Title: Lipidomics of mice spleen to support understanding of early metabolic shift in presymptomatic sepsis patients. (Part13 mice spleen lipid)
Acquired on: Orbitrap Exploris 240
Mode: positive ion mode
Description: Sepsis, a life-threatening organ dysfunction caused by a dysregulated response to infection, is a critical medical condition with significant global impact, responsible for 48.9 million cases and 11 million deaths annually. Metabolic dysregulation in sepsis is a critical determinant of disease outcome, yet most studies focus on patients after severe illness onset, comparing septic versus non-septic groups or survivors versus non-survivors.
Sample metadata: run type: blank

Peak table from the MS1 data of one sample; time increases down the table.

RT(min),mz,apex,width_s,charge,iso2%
4.58,615.454,1.7e5,5,-,-
4.58,936.568,1.5e5,14,-,-
4.58,227.451,1.5e5,6,-,-
4.58,232.928,1.5e5,14,-,-
4.58,470.369,1.4e5,32,-,-
4.59,388.254,2.1e5,54,-,-
4.59,565.355,1.5e5,7,-,-
4.59,514.395,1.5e5,19,-,-
4.59,817.277,1.4e5,19,-,-
4.60,626.180,3.4e5,5,1,-
4.60,779.212,3.2e5,5,1,-
4.60,704.514,2.0e5,5,-,-
4.60,892.540,1.8e5,6,-,-
4.61,778.210,3.5e5,5,-,-
4.62,834.275,1.7e5,5,1,-
4.64,783.165,2.1e5,6,1,-
4.65,490.233,4.1e5,5,1,26
4.65,806.243,3.8e5,6,-,-
4.65,807.245,3.2e5,6,-,-
4.65,808.243,2.8e5,6,-,-
4.66,743.174,5.0e5,6,1,61
4.66,653.124,2.1e5,9,-,-
4.67,554.175,2.4e5,8,-,-
4.67,854.229,1.5e5,5,1,-
4.72,580.228,4.8e5,3,-,-
4.76,801.158,2.1e6,6,-,-
4.77,227.449,2.0e6,7,-,-
4.78,285.009,2.2e6,5,-,-
4.78,761.210,1.7e6,7,-,-
4.79,227.453,1.2e6,6,-,-
4.83,653.442,1.8e6,3,-,-
4.84,698.499,2.2e6,3,1,-
4.84,712.515,1.8e6,3,1,-
4.84,703.215,1.6e6,16,-,-
4.84,613.164,5.2e5,14,-,-
4.87,751.620,1.7e6,5,1,-
4.87,913.196,8.6e5,4,1,32
4.87,360.363,4.8e5,77,-,-
4.88,376.313,9.1e5,5,2,-
4.88,912.197,7.8e5,4,-,-
4.88,573.126,6.6e5,4,-,-
4.88,630.194,4.8e5,17,-,-
4.88,614.162,4.1e5,7,-,-
4.90,580.228,2.2e5,3,-,-
4.91,628.195,1.0e6,49,-,-
4.91,661.498,1.6e5,7,-,-
4.93,875.986,3.2e5,7,-,-
4.93,338.342,1.9e5,22,-,-
4.93,424.363,1.8e5,56,-,-
4.93,232.928,1.5e5,24,-,-
4.94,818.240,5.7e5,5,-,-
4.94,819.241,5.3e5,5,-,-
4.94,672.241,2.6e5,8,-,-
4.94,526.431,2.5e5,75,-,-
4.94,731.246,1.9e5,8,-,-
4.94,758.276,1.7e5,7,-,-
4.94,615.162,1.6e5,10,-,-
4.94,520.333,1.5e5,26,-,-
4.94,894.665,1.4e5,6,-,-
4.95,783.110,1.6e6,6,1,62
4.95,804.226,6.6e5,5,-,-
4.95,806.221,4.9e5,5,1,-
4.95,788.197,3.7e5,5,1,-
4.95,764.270,2.3e5,3,-,-
4.95,895.334,2.0e5,11,-,-
4.95,255.944,1.4e5,9,-,-
4.95,723.143,1.4e5,5,-,-
4.97,706.211,2.6e5,12,1,-
4.97,668.177,2.1e5,9,-,-
4.97,522.204,1.8e5,14,-,-
4.97,631.194,1.5e5,30,-,-
4.98,645.476,7.9e5,5,2,-
4.98,802.162,3.7e5,5,-,-
4.98,803.163,3.4e5,5,1,-
4.98,565.354,1.8e5,4,-,-
4.98,361.366,1.5e5,33,-,-
4.99,430.653,3.4e5,5,3,-
4.99,865.233,3.2e5,13,-,-
4.99,730.245,3.0e5,6,-,-
4.99,732.244,1.7e5,5,-,-
5.00,864.232,3.6e5,13,-,-
5.00,866.231,3.0e5,14,1,-
5.01,875.654,1.6e5,9,-,-
5.02,624.255,4.6e5,5,1,44
5.03,503.108,1.2e6,5,1,33
5.03,568.458,1.0e6,5,1,-
5.03,687.183,2.2e5,5,1,-
5.03,579.196,1.8e5,8,1,31
5.03,638.270,1.8e5,5,1,25
5.04,686.181,2.8e5,6,-,-
5.06,895.000,1.7e5,30,-,-
5.07,656.190,2.2e5,5,1,39
5.07,896.167,1.6e5,5,-,-
5.09,941.228,2.3e5,4,1,55
5.09,940.227,2.2e5,5,-,-
5.09,821.242,1.7e5,5,-,-
5.09,1000.195,1.7e5,11,1,-
5.09,598.221,1.5e5,17,1,-
5.10,912.197,4.5e5,6,-,-
5.11,913.198,4.5e5,5,1,44
